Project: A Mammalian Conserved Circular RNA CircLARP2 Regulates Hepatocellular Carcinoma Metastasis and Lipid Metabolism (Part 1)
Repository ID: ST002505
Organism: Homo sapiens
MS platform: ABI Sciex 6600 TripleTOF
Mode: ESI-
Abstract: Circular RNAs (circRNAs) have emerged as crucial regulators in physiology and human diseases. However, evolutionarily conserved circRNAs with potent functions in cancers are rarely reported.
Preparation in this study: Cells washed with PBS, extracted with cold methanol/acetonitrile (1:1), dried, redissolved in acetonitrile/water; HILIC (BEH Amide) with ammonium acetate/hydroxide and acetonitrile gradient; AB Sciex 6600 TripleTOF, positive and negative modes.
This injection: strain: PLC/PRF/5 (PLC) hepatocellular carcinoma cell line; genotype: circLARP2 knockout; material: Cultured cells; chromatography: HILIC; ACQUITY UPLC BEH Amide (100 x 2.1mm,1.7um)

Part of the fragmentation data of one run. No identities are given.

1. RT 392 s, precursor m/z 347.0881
strong (>30%): 154.0640
medium (5-30%): 59.0109 72.0077 78.9546 93.0513 96.9696 100.0390 137.0279 194.9918 347.0896

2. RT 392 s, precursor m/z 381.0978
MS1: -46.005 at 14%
strong (>30%): 154.0605
medium (5-30%): 59.0152 294.0656 363.1242 381.0937

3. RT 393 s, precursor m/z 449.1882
strong (>30%): 228.1013
medium (5-30%): 100.0404 192.0753 210.0852 210.0995 449.1863
weak (<5%): 59.0109 71.0084 82.0291 89.0254 101.0210 101.0718 104.0343 119.0393 127.0465 139.0486 154.0518 156.0061 166.0923 167.0898 184.1053 229.0977

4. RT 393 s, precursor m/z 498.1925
strong (>30%): 154.0588
medium (5-30%): 119.0331 156.0710 228.0949 343.1089
weak (<5%): 93.0486 100.0390 119.0439 137.0312 155.0633 184.1091 439.1887 449.1744 469.1904 469.2117

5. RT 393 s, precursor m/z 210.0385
strong (>30%): 98.0254

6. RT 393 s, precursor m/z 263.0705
strong (>30%): 73.0091 128.0399 134.0278

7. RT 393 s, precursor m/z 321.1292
strong (>30%): 59.0163 100.0375
medium (5-30%): 58.0316 71.0143 83.0120 89.0254 101.0223 111.0244 119.0331 124.0613 176.0393

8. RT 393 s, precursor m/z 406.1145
strong (>30%): 61.9878 100.0418 119.0362 195.0604
medium (5-30%): 59.0109 130.0431 142.0453 154.0640 321.1304

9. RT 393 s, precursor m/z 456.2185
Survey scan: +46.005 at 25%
strong (>30%): 87.0085 101.0718 115.0489 118.0509 145.0655 154.0553 154.0675 210.0933 228.0906 340.2025 449.1832 456.2148

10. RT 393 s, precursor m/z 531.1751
strong (>30%): 154.0605 154.0692 155.0580 351.0721 351.1116 364.1503 439.1826 439.1944 469.1963 471.1432 487.2699 499.2188

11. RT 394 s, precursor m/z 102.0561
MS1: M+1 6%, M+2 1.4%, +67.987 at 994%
strong (>30%): 61.9823

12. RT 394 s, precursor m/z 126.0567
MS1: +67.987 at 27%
strong (>30%): 41.9991

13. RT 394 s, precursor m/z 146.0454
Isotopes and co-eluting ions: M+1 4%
strong (>30%): 61.9922

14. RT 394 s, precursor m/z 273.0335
strong (>30%): 59.0109 78.9620 100.0769 102.0559 108.0611 128.0351 129.1042 144.0637 146.0403 154.0640 170.0470 188.9392

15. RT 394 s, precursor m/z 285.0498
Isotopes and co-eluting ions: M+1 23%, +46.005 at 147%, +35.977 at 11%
strong (>30%): 156.0078
medium (5-30%): 128.0383

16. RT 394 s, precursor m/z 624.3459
strong (>30%): 624.3382
medium (5-30%): 188.0537 425.0691 543.3008 563.0364 573.2684 573.3054 573.3290 574.3051 580.2977 580.3180 607.3118 607.3395

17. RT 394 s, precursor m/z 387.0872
strong (>30%): 154.0641 210.0425
medium (5-30%): 59.0163 118.0449 128.0336 137.0378 141.0123 144.0739 150.0168 163.9786 166.0489 170.0490 176.0432 188.0442 188.0596 188.9316 191.9702 192.0267 206.9707 214.0426 357.1087 387.0833

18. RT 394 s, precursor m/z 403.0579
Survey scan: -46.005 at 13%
strong (>30%): 59.0109 59.0185 89.0241 154.0571 158.9225 178.0643 179.0482 192.9839 210.0344 329.1751 343.1351

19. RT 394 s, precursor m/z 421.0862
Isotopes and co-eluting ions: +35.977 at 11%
strong (>30%): 188.0539 210.0425
medium (5-30%): 78.9171 128.0304 144.0638 154.0623 170.0343 176.0394 343.1169

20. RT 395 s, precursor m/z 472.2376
strong (>30%): 145.0572 428.2126 472.2391
medium (5-30%): 98.0255 115.0490 131.0482 145.0707 210.0283 239.1420 283.1452 292.0308 313.1458 354.1991 354.2150 383.0411 398.1783 398.2036 410.2067 442.2212 454.2185

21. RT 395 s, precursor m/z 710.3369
strong (>30%): 710.3291
medium (5-30%): 100.0404 101.0210 269.1364 305.0162 489.2076 490.2711 518.0549 633.0091 633.3061 680.3003 692.3301 708.0876

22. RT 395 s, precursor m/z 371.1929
strong (>30%): 59.0131 75.0085 78.9571 85.0316 110.0716 114.0549 154.0606 167.0844 171.0049 176.0376 195.0449 197.0970 214.0406 255.0273

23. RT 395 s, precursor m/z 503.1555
strong (>30%): 61.9879 180.0630 197.1010 413.0804 418.1823 418.1967 428.2039 428.2184

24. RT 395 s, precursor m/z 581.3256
strong (>30%): 581.3208
medium (5-30%): 154.0606 181.0921 197.0911 225.0852 355.2233 355.2392 404.1589 418.1766 491.1863 549.2983 550.2834

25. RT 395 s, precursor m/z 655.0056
strong (>30%): 214.0447 542.9705 542.9902 611.3461 612.0099 633.0233 655.0097
medium (5-30%): 96.9655 176.0487 326.9914 385.9452 396.0419 428.9515 473.9659 491.0897 513.0268 520.9630 520.9951 568.9739 592.9240 595.1227 611.3218

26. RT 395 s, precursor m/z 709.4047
strong (>30%): 224.1333 267.0681 437.2621 443.0579 459.0377 489.1921 489.2325 516.0707 590.1354 611.3392 624.3317 631.1439 649.9417 655.0097 655.3118 679.3661 679.3954 680.3736 692.3301

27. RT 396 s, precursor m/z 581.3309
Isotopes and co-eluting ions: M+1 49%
strong (>30%): 114.0548 181.0939 225.0787 325.1288 339.1666 355.2416 359.0442 375.0066 375.0283 456.2119 456.2329 467.2535 549.3045 550.3062

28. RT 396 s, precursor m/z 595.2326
strong (>30%): 134.0457 154.0605 328.0389 355.2390 418.1677 418.1907 565.2660 581.1409 581.2934 581.3239 581.3408 582.3305

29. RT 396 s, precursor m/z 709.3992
strong (>30%): 709.3965
medium (5-30%): 581.3137 595.1429
weak (<5%): 224.1416 402.8997 437.2531 489.2167 627.0447 679.3657 679.3986 691.3724 707.1565

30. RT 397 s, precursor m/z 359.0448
strong (>30%): 168.0265 359.0442
medium (5-30%): 100.0432 146.0437 211.0802 272.0834 341.0402
weak (<5%): 116.0488 124.0426 144.1160 287.1288

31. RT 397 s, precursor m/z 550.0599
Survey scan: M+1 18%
strong (>30%): 179.0462 359.0389
medium (5-30%): 96.0117 127.0576 153.0715 168.0283 202.0735 299.0867 307.0956 325.1161 381.1046 550.0623
weak (<5%): 180.0459 197.0496 224.0680 325.1035 359.0815 427.1662 445.1393 478.0368

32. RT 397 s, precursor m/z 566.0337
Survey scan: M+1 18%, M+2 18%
strong (>30%): 359.0416
medium (5-30%): 168.0338 299.0843 359.0123 375.0202 550.0491 566.0312
weak (<5%): 154.0640 174.0427 220.0790 299.0964 307.1006 325.1035 360.0380 360.0594

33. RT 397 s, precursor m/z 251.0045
strong (>30%): 188.9875
medium (5-30%): 42.9985 43.0022 73.0428 85.0302 101.0238 120.9757 129.0196 155.0107 160.9660
weak (<5%): 88.0351 115.0474 128.0319 144.9894 160.9838 205.0002

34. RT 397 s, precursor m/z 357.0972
strong (>30%): 102.0545 128.0351 146.0437 168.0247
medium (5-30%): 100.0390 154.0256 170.0598 188.0615
weak (<5%): 59.0152 73.0416 114.0188 119.0515 124.0441 154.0640 191.9818 193.1068 227.9867 249.0222

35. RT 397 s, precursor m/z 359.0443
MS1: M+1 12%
strong (>30%): 168.0265
medium (5-30%): 100.0446 272.0927
weak (<5%): 88.0404 114.0233 119.0500 124.0363 146.0488 174.0446 211.0680 243.1524 287.1312 341.0350

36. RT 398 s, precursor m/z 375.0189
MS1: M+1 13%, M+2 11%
strong (>30%): 168.0283
medium (5-30%): 145.0977 155.0510 184.0081 202.1254 215.1520 257.1566 301.1461
weak (<5%): 41.9991 58.0306 59.0152 98.0226 100.0418 114.0173 122.0149 126.0144 129.0707 158.1316 211.0802 313.1506 341.0298 359.0442

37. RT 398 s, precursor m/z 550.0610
strong (>30%): 359.0389 550.0623
medium (5-30%): 168.0265 381.0277 403.0097
weak (<5%): 114.9992 127.0481 145.1028 155.0440 158.1298 174.0390 183.9928 215.1376 215.1520 257.1679 301.1436 301.1583 329.1443 353.0231 360.0540 372.9848 381.1073

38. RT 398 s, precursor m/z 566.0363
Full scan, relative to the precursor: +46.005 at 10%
strong (>30%): 359.0416
medium (5-30%): 353.0363 375.0093 375.0392 566.0380
weak (<5%): 168.0229 168.0393 174.0334 329.1570 331.1664 360.0407 550.0557

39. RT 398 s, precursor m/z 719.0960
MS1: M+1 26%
strong (>30%): 146.0437 337.0686 359.0363 550.0524 719.0963
medium (5-30%): 321.1254 338.0677 359.0096 375.0229 550.0128 551.0579 571.9235 675.2699 675.3028

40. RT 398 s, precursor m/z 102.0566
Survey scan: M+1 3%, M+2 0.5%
strong (>30%): 102.0574

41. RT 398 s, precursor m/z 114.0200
strong (>30%): 41.9964

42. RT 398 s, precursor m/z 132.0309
strong (>30%): 58.0316

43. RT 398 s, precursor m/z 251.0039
strong (>30%): 188.9817
medium (5-30%): 43.0012 85.0302 101.0238 115.0851 129.0164 138.9889 155.0160 160.9696
weak (<5%): 111.0126 129.0052 134.9730 141.0623 144.9911 189.9798

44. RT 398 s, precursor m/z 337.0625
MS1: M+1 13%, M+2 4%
strong (>30%): 128.0367 146.0488
medium (5-30%): 102.0545 168.0265
weak (<5%): 78.9608 100.0446 129.0148 147.0320 188.9837 319.0313

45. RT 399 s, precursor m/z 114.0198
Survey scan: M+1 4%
strong (>30%): 41.9955

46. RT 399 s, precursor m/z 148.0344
strong (>30%): 57.0340 58.0359 102.0304 102.0574 104.0587 130.0399

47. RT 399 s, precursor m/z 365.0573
strong (>30%): 130.0511 174.0408
medium (5-30%): 58.0327 59.0173 88.0417 114.0218 115.0007 132.0311 156.0305 165.9909 212.0019 351.0668
weak (<5%): 59.0109 70.0325 96.9889 112.0335 129.0148 146.0420 163.9731 168.0028 175.0358 191.9779

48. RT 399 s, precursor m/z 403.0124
strong (>30%): 146.0471 146.0539 168.0301 174.0390 196.0232 211.9998 262.0331 360.9904 387.0471 403.0068
medium (5-30%): 119.0315 152.0267 154.0064 158.9223 163.0388 169.9755 178.0042 197.0318 341.0219 384.9848 387.0305

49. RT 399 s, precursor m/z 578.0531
strong (>30%): 387.0360
medium (5-30%): 409.0120 428.1919 428.2094 431.0053
weak (<5%): 115.0474 145.0655 174.0353 231.0477 336.1920 354.2227 381.0194 388.0374 398.2117 422.9626

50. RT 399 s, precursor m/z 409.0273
strong (>30%): 174.0408
medium (5-30%): 58.0295 59.0173 88.0430 130.0399 143.0451 153.0645 156.0341 211.9835 293.9884 329.1519 347.0083 365.1323 390.9936

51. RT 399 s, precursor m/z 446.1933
strong (>30%): 59.0163 96.0103 97.0138 127.0496 128.0526 179.0443 180.0497 202.0654 297.0804 299.0915 300.0911 308.0986 325.1034 326.1201 428.1512
medium (5-30%): 119.0239 153.0627 154.0674 174.0390 179.0273 196.0173 197.0594

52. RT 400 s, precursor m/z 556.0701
strong (>30%): 174.0408
medium (5-30%): 114.0173 127.0480 130.0543 146.0352 175.0451 180.0497 214.0486 300.0862 326.1176 365.0491 387.0332 409.0205

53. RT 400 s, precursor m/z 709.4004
strong (>30%): 709.3963
medium (5-30%): 174.0353 174.0501 707.1563
weak (<5%): 130.0511 214.0404 650.0128 679.3362 679.3692 679.3985

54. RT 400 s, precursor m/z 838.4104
strong (>30%): 709.3963 838.4008
medium (5-30%): 709.3477 710.3772

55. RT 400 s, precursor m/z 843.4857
strong (>30%): 843.4942
medium (5-30%): 709.3889 709.4113
weak (<5%): 174.0353 426.2576 622.2263 668.9749 679.3509 710.3809 825.4560 838.3519 838.3804 838.4333

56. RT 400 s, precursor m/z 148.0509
strong (>30%): 57.0362 58.0370 86.0295 102.0318 102.0616 104.0486 130.0431

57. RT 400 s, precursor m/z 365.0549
strong (>30%): 88.0378 174.0427
medium (5-30%): 59.0163 114.0218 115.0082 130.0511 156.0323
weak (<5%): 58.0306 59.0098 71.0155 96.9958 132.0311 146.0420 163.9713 165.9800 165.9945 187.0723 191.9818 211.9876 271.0251 347.0450

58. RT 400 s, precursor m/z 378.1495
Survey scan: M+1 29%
strong (>30%): 174.0408
medium (5-30%): 58.0295 59.0163 88.0430 89.0254 96.9917 100.0432 112.0380 114.0218 119.0377 128.0351 130.0447 130.0543 143.0451 156.0376 167.0807 196.0193 203.0333 221.0431

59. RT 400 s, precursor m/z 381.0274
strong (>30%): 88.0404 130.0511 174.0427
medium (5-30%): 58.0338 114.0128 115.0052 146.0539 156.0218 156.0341 173.0191 202.0415 210.9985 242.0296 265.9988 291.0133 293.0327 320.9944 337.0247 363.0035 363.0223 381.0222

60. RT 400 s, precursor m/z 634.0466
strong (>30%): 196.0154 373.0227 415.0301
medium (5-30%): 174.0390 236.0165 355.9782 373.0309 397.0041 592.0275 618.8311
